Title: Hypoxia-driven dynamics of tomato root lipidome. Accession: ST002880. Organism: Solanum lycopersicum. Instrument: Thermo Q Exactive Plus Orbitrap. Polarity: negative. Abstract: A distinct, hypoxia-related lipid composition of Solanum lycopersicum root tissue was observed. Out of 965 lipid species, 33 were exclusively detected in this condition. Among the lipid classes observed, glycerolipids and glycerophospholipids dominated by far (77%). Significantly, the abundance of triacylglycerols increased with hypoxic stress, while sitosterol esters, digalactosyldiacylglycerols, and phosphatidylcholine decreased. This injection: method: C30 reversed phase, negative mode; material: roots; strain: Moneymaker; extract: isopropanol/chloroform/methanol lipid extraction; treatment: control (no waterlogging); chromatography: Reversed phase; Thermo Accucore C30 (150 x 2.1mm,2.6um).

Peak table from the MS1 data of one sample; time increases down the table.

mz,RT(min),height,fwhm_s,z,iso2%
116.920,13.37,2.1e5,3,-,-
134.893,13.40,1.1e5,23,-,-
100.932,13.41,4.9e5,19,-,-
222.878,13.41,1.6e5,22,-,-
216.879,13.41,9.5e4,22,-,-
799.611,13.41,6.7e4,16,-,-
218.877,13.41,6.0e4,21,-,-
224.880,13.42,7.0e4,20,-,-
807.530,13.43,1.5e5,6,-,-
219.878,13.45,1.1e5,21,-,-
808.534,13.45,7.6e4,6,1,-
113.987,13.46,1.9e5,6,-,-
598.505,13.46,7.9e4,7,1,-
662.500,13.46,7.0e4,9,1,-
221.878,13.47,6.5e4,19,-,-
854.592,13.49,1.2e5,13,1,-
220.877,13.49,1.2e5,18,-,-
714.561,13.50,8.1e4,8,-,-
113.987,13.52,1.9e5,6,-,-
714.455,13.53,9.0e4,13,-,-
718.520,13.53,7.1e4,14,1,-
814.434,13.56,1.0e5,15,-,-
781.573,13.57,6.9e4,7,1,-
146.922,13.59,8.1e4,6,-,-
112.946,13.59,5.8e4,9,-,-
113.987,13.61,2.1e5,2,-,-
113.023,13.61,8.7e4,4,-,-
113.987,13.67,2.5e5,4,-,-
112.980,13.68,8.8e4,5,-,-
112.945,13.68,7.7e4,5,-,-
749.525,13.68,6.1e4,13,-,-
747.518,13.69,5.0e5,13,-,-
149.936,13.69,2.8e5,9,-,-
112.980,13.69,8.8e4,10,-,-
112.981,13.70,7.2e4,3,-,-
748.521,13.71,2.2e5,13,-,-
819.585,13.71,1.8e5,10,1,-
702.508,13.71,6.4e4,11,-,-
113.023,13.72,9.4e4,4,-,-
773.534,13.76,2.3e5,14,1,15
146.922,13.77,1.1e5,23,-,-
112.946,13.78,8.2e4,7,-,-
828.576,13.79,5.6e5,12,1,15
113.987,13.79,2.7e5,9,-,-
975.626,13.79,2.5e5,12,1,18
473.363,13.79,1.1e5,7,1,-
861.550,13.80,4.5e5,8,1,17
113.023,13.80,9.5e4,5,-,-
112.944,13.82,6.5e4,5,-,-
116.920,13.83,2.2e5,2,-,-
112.980,13.83,7.6e4,6,-,-
800.545,13.84,2.3e5,15,1,-
113.925,13.87,1.5e5,3,-,-
113.023,13.87,1.2e5,6,-,-
987.626,13.87,1.0e5,11,1,18
134.893,13.88,2.2e5,5,-,-
121.028,13.88,1.4e5,21,-,-
248.960,13.88,1.1e5,18,-,-
136.890,13.88,6.7e4,10,-,-
134.894,13.89,2.1e5,5,-,-
113.987,13.91,3.3e5,6,-,-
112.980,13.92,1.1e5,8,-,-
143.070,13.94,6.2e4,192,-,-
849.550,13.96,2.7e5,7,1,15
844.598,13.96,1.4e5,11,-,-
112.946,13.96,1.1e5,3,-,-
443.353,13.97,1.7e5,10,-,-
708.546,13.98,1.0e5,8,-,-
837.573,13.99,1.1e5,8,1,18
116.920,14.00,3.1e5,4,-,-
146.922,14.00,1.1e5,5,-,-
444.356,14.00,6.3e4,9,-,-
112.945,14.01,1.4e5,8,-,-
766.539,14.03,4.1e5,8,1,13
113.024,14.03,1.1e5,5,-,-
786.529,14.04,4.1e5,11,1,14
116.919,14.04,4.1e5,4,-,-
112.980,14.04,1.5e5,8,-,-
142.928,14.04,1.5e5,40,-,-
103.039,14.04,1.1e5,43,-,-
131.034,14.04,9.9e4,44,-,-
158.990,14.04,8.6e4,12,-,-
695.466,14.04,7.4e4,16,1,-
113.987,14.06,4.7e5,9,-,-
113.023,14.06,1.6e5,9,-,-
686.485,14.07,1.3e5,16,1,-
131.914,14.07,8.1e4,51,-,-
226.978,14.08,2.9e5,12,1,-
113.987,14.08,4.4e5,9,-,-
113.925,14.08,1.7e5,12,-,-
685.481,14.09,2.9e5,19,-,-
112.980,14.09,1.5e5,11,-,-
112.946,14.12,1.2e5,6,-,-
158.990,14.12,7.9e4,5,-,-
149.936,14.14,3.0e5,32,-,-
113.925,14.14,1.8e5,3,-,-
112.981,14.14,1.4e5,4,-,-
116.919,14.14,3.8e5,7,-,-
113.023,14.14,1.7e5,4,-,-
146.922,14.15,1.0e5,8,-,-
